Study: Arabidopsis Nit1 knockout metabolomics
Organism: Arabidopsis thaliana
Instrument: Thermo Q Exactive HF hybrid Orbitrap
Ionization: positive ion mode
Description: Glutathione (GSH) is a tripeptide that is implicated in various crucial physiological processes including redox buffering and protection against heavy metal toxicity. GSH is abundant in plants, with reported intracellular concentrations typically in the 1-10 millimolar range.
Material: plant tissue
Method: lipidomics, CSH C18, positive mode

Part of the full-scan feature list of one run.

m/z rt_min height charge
786.5066 3.71 1.7e6 1
769.4854 3.71 9.9e5 -
758.4985 3.71 9.2e5 1
793.4872 3.71 7.1e5 -
824.5419 3.71 6.2e5 1
702.2148 3.72 2.9e6 1
409.7811 3.72 2.0e6 2
301.1412 3.72 1.9e6 -
879.7219 3.72 1.5e6 -
451.3551 3.72 1.0e6 -
945.5559 3.72 4.3e6 1
492.4054 3.72 1.4e6 1
475.3788 3.72 1.1e6 1
510.3562 3.72 6.2e5 1
401.7838 3.73 1.9e6 2
505.4008 3.73 1.3e6 1
217.0889 3.73 9.3e5 -
533.4333 3.73 6.6e5 -
940.6006 3.74 4.3e6 1
863.4965 3.74 2.8e6 1
130.0653 3.74 1.9e6 1
776.5234 3.74 1.9e6 1
422.3999 3.74 1.6e6 1
798.5651 3.74 9.9e5 1
806.5340 3.74 8.2e5 -
200.0740 3.74 6.7e5 -
730.5032 3.74 1.4e6 1
857.5189 3.75 4.2e6 -
533.4144 3.75 6.9e5 1
137.8536 3.75 5.6e5 -
762.5147 3.76 5.0e6 1
879.5010 3.76 2.6e6 1
726.5080 3.76 1.8e6 1
567.4207 3.76 1.5e6 -
389.1347 3.76 1.5e6 1
613.4268 3.76 1.3e6 1
860.6017 3.76 9.8e5 1
816.5389 3.76 8.0e5 1
667.4331 3.76 7.9e5 1
646.4449 3.76 6.1e5 1
684.4304 3.76 5.7e5 1
808.5502 3.77 4.7e6 1
767.4711 3.77 3.0e6 -
772.5500 3.77 2.7e6 1
404.3738 3.77 1.6e6 1
409.3294 3.77 1.6e6 1
387.3474 3.77 1.3e6 1
595.4730 3.77 7.6e5 1
404.7784 3.78 2.5e6 2
784.5128 3.78 1.1e6 1
337.2742 3.78 1.1e6 1
306.2794 3.78 7.2e5 -
383.3677 3.78 4.8e6 1
580.4581 3.78 4.0e6 1
820.5232 3.78 8.2e5 1
1147.8373 3.78 7.8e5 1
408.7733 3.78 6.7e5 2
559.4367 3.79 2.5e6 1
585.4123 3.80 2.6e6 1
766.5486 3.80 1.5e6 1
759.4454 3.80 8.2e5 -
604.4005 3.80 6.5e5 1
782.4981 3.81 2.0e6 1
770.5340 3.81 1.0e6 1
715.4321 3.81 8.2e5 1
632.3955 3.81 6.8e5 1
804.4805 3.81 5.9e5 1
464.3738 3.82 1.7e6 1
441.2979 3.82 1.3e6 1
597.4135 3.82 1.0e6 1
325.2209 3.82 8.7e5 -
214.0778 3.83 1.2e6 -
216.0949 3.83 8.2e5 -
804.5399 3.83 6.1e5 -
163.1331 3.83 1.8e6 -
188.1275 3.83 1.3e6 -
884.5563 3.83 8.5e5 1
188.1328 3.83 7.4e5 -
592.4577 3.84 1.1e6 1
131.1626 3.84 1.1e6 -
816.5761 3.84 9.9e5 1
956.6313 3.84 9.9e5 1
395.3676 3.84 6.7e5 1
949.5292 3.84 6.6e5 1
710.4774 3.85 3.5e6 1
493.4410 3.85 6.0e5 -
475.4307 3.85 5.9e5 1
791.5407 3.86 5.7e6 -
790.5535 3.86 9.6e5 -
729.4919 3.87 5.4e6 1
233.1902 3.87 3.3e6 -
758.7557 3.87 2.9e6 -
309.2425 3.87 2.6e6 -
602.4768 3.87 2.5e6 -
353.2686 3.87 2.4e6 -
469.2800 3.87 2.3e6 -
146.6110 3.87 1.8e6 -
515.3740 3.87 1.6e6 -
146.3637 3.87 3.9e6 -
764.1507 3.87 3.7e6 2
475.3421 3.87 2.3e6 -
489.3570 3.87 9.6e5 -
146.3600 3.88 5.1e6 -
337.2742 3.88 3.2e6 -
764.9329 3.88 3.1e6 -
333.2426 3.88 2.3e6 -
128.0621 3.88 1.7e6 -
146.6144 3.88 1.7e6 -
461.3265 3.88 1.0e6 -
501.3586 3.88 9.7e5 -
191.8817 3.88 7.7e5 -
131.0855 3.88 7.1e5 -
191.8862 3.88 5.6e5 -
214.0949 3.89 1.6e6 -
215.0881 3.89 9.0e5 -
834.6128 3.89 1.5e6 -
184.0736 3.91 3.0e6 -
596.4775 3.94 1.9e6 -
238.9002 3.94 5.1e6 -
238.9080 3.94 3.2e6 -
775.5376 3.94 2.3e6 -
304.2095 3.94 1.5e6 -
757.5262 3.94 1.0e6 -
826.5965 3.95 4.6e6 1
710.4767 3.95 3.9e6 -
982.6471 3.95 3.1e6 1
232.1198 3.95 1.3e6 -
664.4929 3.95 1.1e6 -
153.3680 3.95 1.1e6 -
153.3715 3.95 7.4e5 -
822.5655 3.96 4.7e6 1
411.7862 3.96 3.7e6 2
413.8018 3.96 1.4e6 2
236.0741 3.96 1.0e6 -
304.2150 3.96 7.9e5 -
568.4272 3.96 8.2e5 -
338.3421 3.97 7.1e5 -
752.5316 3.98 5.7e6 1
208.6314 3.98 1.7e6 -
591.4988 3.98 1.6e6 1
208.6375 3.98 1.1e6 -
792.5258 3.98 1.0e6 -
208.8823 3.98 8.3e5 -
420.3195 3.98 6.5e5 -
159.0112 3.98 6.1e5 -
852.6111 3.98 5.8e5 -
311.2586 3.98 1.8e6 -
808.5496 3.98 1.1e6 -
445.3680 3.98 9.7e5 -
630.5105 3.98 7.3e5 -
142.8654 3.99 3.3e6 -
190.3755 3.99 2.1e6 -
143.1162 3.99 1.4e6 -
190.3811 3.99 1.3e6 -
787.5232 3.99 1.3e6 -
465.2616 3.99 1.0e6 -
447.2513 3.99 7.4e5 -
190.1248 4.00 4.9e6 2
765.4717 4.00 3.7e6 1
190.1303 4.00 3.3e6 -
142.8690 4.00 2.4e6 -
415.2248 4.00 1.5e6 -
185.8683 4.00 1.2e6 -
830.5930 4.00 1.0e6 1
143.1198 4.00 9.4e5 -
725.4755 4.00 9.2e5 1
507.2728 4.00 8.1e5 -
185.8734 4.00 7.5e5 -
489.2618 4.00 7.6e5 -
433.3318 4.01 1.0e6 -
366.3734 4.02 2.9e6 1
714.5153 4.02 1.3e6 -
341.3053 4.02 1.3e6 -
212.6325 4.02 1.0e6 -
537.4156 4.02 9.6e5 -
611.4684 4.02 9.1e5 -
143.3692 4.02 8.3e5 -
143.3727 4.02 7.2e5 -
764.0177 4.03 3.4e6 1
184.1196 4.03 1.4e6 -
184.1248 4.03 9.2e5 -
919.5583 4.03 7.2e5 -
184.3705 4.03 6.4e5 -
772.5495 4.04 3.7e6 1
750.5074 4.04 3.4e6 1
942.6163 4.04 2.9e6 1
206.0896 4.04 7.1e5 -
816.5399 4.04 6.1e5 -
786.5067 4.04 5.8e5 -
859.5344 4.04 1.6e6 -
806.5383 4.04 1.0e6 1
235.2059 4.04 6.6e5 -
758.4719 4.04 6.4e5 -
390.7630 4.04 6.1e5 -
599.5042 4.05 4.3e6 1
876.5611 4.05 4.3e6 1
855.5008 4.05 1.6e6 1
802.5964 4.05 1.1e6 1
824.5421 4.05 7.4e5 1
182.1275 4.05 6.5e5 -
854.6281 4.05 6.3e5 -
947.5706 4.05 6.0e5 1
599.4681 4.06 1.9e6 1
959.5716 4.06 1.7e6 1
806.5794 4.06 1.5e6 1
437.4103 4.06 6.7e5 -
540.2348 4.06 6.6e5 1
563.4680 4.06 6.0e5 -
909.5563 4.06 4.4e6 1
820.5501 4.06 3.9e6 1
769.4874 4.06 3.7e6 1
159.0305 4.06 7.7e5 -
818.5325 4.06 6.8e5 1
781.5550 4.06 6.7e5 -
219.0477 4.06 6.0e5 -
783.5029 4.07 5.5e6 1
160.0759 4.07 1.4e6 -
410.7784 4.07 1.4e6 2
368.2354 4.07 5.7e5 1
622.4453 4.08 8.4e5 1
214.1002 4.08 8.2e5 -
324.2173 4.08 3.7e6 -
194.1543 4.08 1.8e6 -
780.4809 4.08 1.6e6 1
236.1679 4.08 1.5e6 1
752.5324 4.08 9.1e5 1
156.1133 4.08 8.2e5 -
430.3898 4.08 8.2e5 1
366.2642 4.08 7.9e5 1
757.4877 4.08 7.0e5 -
478.3898 4.08 6.8e5 -
413.3632 4.08 6.5e5 1
200.0740 4.08 6.4e5 -
816.5761 4.08 6.2e5 1
476.4317 4.09 3.3e6 1
768.5638 4.09 2.9e6 1
722.5347 4.09 1.0e6 1
427.3940 4.09 7.9e5 1
726.5076 4.09 6.0e5 -
800.5803 4.09 5.5e5 1
561.4524 4.10 1.9e6 1
214.0778 4.10 1.3e6 -
459.4050 4.11 1.6e6 1
187.0619 4.11 7.9e5 -
403.7707 4.11 5.5e6 2
806.5339 4.11 5.0e6 1
717.4481 4.11 9.5e5 1
785.5170 4.11 7.7e5 1
860.5429 4.11 5.8e5 -
795.5034 4.13 1.8e6 1
301.1412 4.13 1.5e6 1
325.2209 4.13 7.0e5 -
802.5959 4.13 6.0e5 1
776.5210 4.14 4.9e6 1
205.0862 4.14 4.5e6 -
776.2328 4.14 3.7e6 1
909.5554 4.14 2.8e6 1
750.5055 4.14 2.6e6 1
724.4919 4.14 1.6e6 1
973.5871 4.14 1.2e6 1
436.3426 4.14 1.1e6 -
182.1276 4.14 1.1e6 -
968.6317 4.14 1.1e6 1
893.5899 4.14 9.5e5 1
300.1449 4.14 9.4e5 -
695.4650 4.14 8.9e5 1
898.5455 4.14 8.1e5 1
772.5502 4.14 7.8e5 1
738.5298 4.14 6.8e5 -
182.1327 4.14 6.7e5 -
958.6454 4.14 6.4e5 1
597.4890 4.14 6.2e5 -
247.1669 4.14 5.5e5 -
197.1732 4.14 3.0e6 -
812.5805 4.14 1.6e6 1
521.4569 4.14 1.0e6 1
216.0950 4.14 9.4e5 -
767.4853 4.16 4.5e6 1
904.5999 4.16 3.3e6 1
188.6313 4.16 1.9e6 -
589.4828 4.16 1.9e6 -
188.6368 4.16 1.2e6 -
698.4758 4.16 9.5e5 1
188.8821 4.16 8.8e5 -
188.8875 4.16 5.7e5 -
439.3940 4.16 7.2e5 -
280.1628 4.17 5.2e6 1
141.0006 4.17 3.9e6 -
670.4694 4.17 1.6e6 1
131.1626 4.17 1.2e6 -
686.4759 4.18 2.2e6 1
810.5394 4.19 2.4e6 1
747.5099 4.19 2.0e6 -
604.4934 4.19 1.3e6 -
545.4725 4.19 8.3e5 -
447.3473 4.19 6.6e5 -
192.8724 4.19 6.2e5 -
435.3605 4.19 6.0e5 -
340.3578 4.19 1.3e6 -
191.6389 4.20 5.6e6 2
793.5589 4.20 4.2e6 -
191.8840 4.20 4.0e6 -
191.8895 4.20 2.8e6 -
788.5455 4.20 1.6e6 -
836.6269 4.20 1.2e6 1
731.5117 4.20 1.2e6 -
599.5043 4.20 1.2e6 1
304.2108 4.20 8.0e5 -
146.8676 4.20 7.0e5 -
809.5563 4.20 6.9e5 -
749.5199 4.20 3.7e6 1
337.2739 4.20 3.3e6 1
307.2271 4.20 2.5e6 -
146.8640 4.20 9.9e5 -
788.4783 4.20 9.8e5 -
547.4726 4.21 2.6e6 1
366.3733 4.21 2.0e6 -
798.5630 4.21 6.0e5 -
736.5140 4.22 2.3e6 -
257.2114 4.24 5.2e6 -
184.0735 4.24 4.1e6 -
439.3789 4.24 3.9e6 -
774.5944 4.24 2.9e6 -
780.9364 4.24 2.3e6 -
686.4771 4.26 3.6e6 1
597.4849 4.26 2.5e6 -
239.1535 4.26 1.7e6 -
125.0000 4.26 1.1e6 -
239.1606 4.26 1.1e6 -
961.5890 4.26 4.4e6 -
239.4046 4.26 1.1e6 -
451.3578 4.28 4.5e6 -
587.5062 4.28 1.1e6 -
497.3110 4.28 1.4e6 -
261.2216 4.28 1.4e6 -
489.3576 4.28 1.3e6 -
128.0621 4.28 6.2e5 -
333.2427 4.29 4.4e6 -
630.5088 4.29 4.2e6 1
819.5723 4.29 3.8e6 -
153.3678 4.29 3.4e6 -
792.9683 4.29 3.1e6 -
153.3718 4.29 2.6e6 -
503.3737 4.29 2.1e6 -
153.6188 4.29 1.6e6 -
153.6223 4.29 1.1e6 -
517.3897 4.29 8.1e5 -
757.5252 4.30 4.9e6 1
337.2743 4.30 3.7e6 -
792.1562 4.30 2.5e6 -
862.6418 4.30 2.2e6 1
304.2116 4.30 2.0e6 -
198.8897 4.30 8.5e5 -
714.5017 4.30 7.0e5 -
214.0947 4.31 1.6e6 -
143.3728 4.32 1.2e6 -
425.8019 4.33 5.7e6 2
767.4851 4.33 2.3e6 1
190.6288 4.33 2.1e6 -
143.3693 4.33 1.8e6 -
190.6342 4.33 1.4e6 -
417.3157 4.33 1.3e6 -
311.2589 4.33 1.1e6 -
190.8796 4.33 9.8e5 -
190.8848 4.33 6.5e5 -
143.6204 4.33 6.3e5 -
790.5633 4.34 3.7e6 1
918.6152 4.34 1.6e6 1
556.4576 4.34 1.3e6 1
832.6087 4.34 6.5e5 -
779.5444 4.34 6.0e5 -
447.3476 4.34 7.4e5 -
213.1365 4.34 5.5e5 -
800.5436 4.35 6.4e5 -
143.8733 4.35 6.1e5 -
582.5252 4.36 6.3e5 -
214.1020 4.36 1.3e6 -
217.0889 4.36 1.0e6 -
184.6236 4.37 3.5e6 -
184.6289 4.37 2.4e6 -
774.5650 4.37 2.0e6 1
184.8743 4.37 1.5e6 -
597.4884 4.37 1.4e6 1
184.8796 4.37 1.1e6 -
791.5402 4.37 7.0e5 -
752.5228 4.38 4.5e6 1
641.5148 4.38 2.4e6 1
462.1474 4.38 8.2e5 -
816.5167 4.38 4.4e6 1
206.0896 4.38 7.4e5 -
716.5684 4.39 4.5e6 1
767.5484 4.39 2.0e6 -
341.3055 4.39 1.6e6 1
549.4884 4.39 9.9e5 1
790.5362 4.39 9.4e5 -
233.1125 4.39 5.8e5 -
760.4864 4.39 3.4e6 1
930.6164 4.39 2.4e6 1
944.6317 4.39 2.0e6 1
411.7863 4.39 1.8e6 2
